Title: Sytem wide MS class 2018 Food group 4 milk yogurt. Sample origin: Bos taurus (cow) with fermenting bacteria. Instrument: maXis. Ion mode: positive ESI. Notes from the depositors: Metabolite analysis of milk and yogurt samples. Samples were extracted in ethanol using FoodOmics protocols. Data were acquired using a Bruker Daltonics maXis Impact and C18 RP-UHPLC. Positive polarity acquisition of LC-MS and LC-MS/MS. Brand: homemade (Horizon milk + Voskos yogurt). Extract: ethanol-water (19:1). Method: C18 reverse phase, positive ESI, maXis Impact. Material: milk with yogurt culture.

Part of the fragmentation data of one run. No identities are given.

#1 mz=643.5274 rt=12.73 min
339.2942: 0.05
341.2720: 0.05
361.2733: 0.07
643.5267: 1.00

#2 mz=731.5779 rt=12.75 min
135.0032: 0.14
265.1787: 0.03
293.2114: 0.06
321.2420: 0.11
323.2541: 0.05
411.3506: 0.05
412.3497: 0.04
439.3763: 0.04
447.3168: 0.06
475.3389: 0.05
615.4970: 0.04
729.5646: 0.31
731.5801: 1.00

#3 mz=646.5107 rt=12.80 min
341.2695: 0.26
369.2953: 0.13
377.2630: 0.12
381.2940: 0.27
403.2807: 0.12
535.4744: 0.24
557.4507: 0.14
643.5315: 0.95
644.5319: 0.45
646.5085: 1.00

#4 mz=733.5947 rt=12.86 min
135.0034: 0.03
293.2083: 0.04
295.2217: 0.04
321.2406: 0.12
323.2533: 0.05
411.3475: 0.06
433.3274: 0.03
450.3263: 0.03
477.3554: 0.04
616.4925: 0.04
617.5169: 0.04
730.5645: 0.21
731.5797: 0.85
733.5975: 1.00

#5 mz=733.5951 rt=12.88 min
321.2425: 0.06
323.2531: 0.05
411.3463: 0.04
412.3486: 0.04
439.3816: 0.05
477.3508: 0.03
730.5668: 0.09
731.5812: 0.60
733.5948: 1.00

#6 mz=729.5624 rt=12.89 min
323.2549: 0.39
411.3522: 0.27
439.3730: 0.22
447.3129: 0.31
729.5679: 1.00

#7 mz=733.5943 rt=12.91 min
321.2379: 0.08
323.2549: 0.07
411.3463: 0.03
412.3512: 0.03
433.3254: 0.04
447.3120: 0.03
477.3512: 0.04
479.3044: 0.03
595.5268: 0.04
605.5137: 0.03
615.4946: 0.03
617.5120: 0.05
730.5602: 0.03
731.5804: 0.48
733.5944: 1.00

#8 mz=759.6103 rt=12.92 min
321.2386: 0.10
323.2483: 0.08
606.5052: 0.05
641.5052: 0.06
757.5939: 1.00
759.6095: 0.61

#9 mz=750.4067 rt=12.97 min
616.5631: 0.01
693.3500: 0.02
709.2885: 0.01
709.3796: 1.00
710.3826: 0.53
711.3812: 0.55
712.3801: 0.18
713.3888: 0.04

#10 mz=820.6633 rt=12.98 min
173.9879: 0.05
820.6627: 1.00

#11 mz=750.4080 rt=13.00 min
616.5609: 0.02
695.3465: 0.02
709.3783: 1.00
710.2939: 0.02
710.3819: 0.41
710.4823: 0.01
711.3807: 0.44
712.3809: 0.15
713.3814: 0.02

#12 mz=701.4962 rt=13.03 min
461.3571: 0.08
631.5246: 0.18
633.5074: 1.00
634.5076: 0.48
635.5119: 0.12
698.5410: 0.06

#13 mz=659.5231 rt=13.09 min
184.0766: 0.08
295.8961: 0.05
365.0980: 0.07
377.2711: 0.10
465.3865: 0.06
493.4235: 0.09
494.4292: 0.06
521.4560: 0.11
657.3695: 0.25
659.5226: 1.00

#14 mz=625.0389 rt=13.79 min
331.9525: 0.01
393.9705: 0.02
413.9766: 0.01
415.9709: 0.01
455.9868: 0.02
475.9936: 0.02
477.9887: 0.04
540.0059: 0.11
541.0052: 0.01
558.0167: 0.04
622.0287: 1.00
623.0318: 0.17
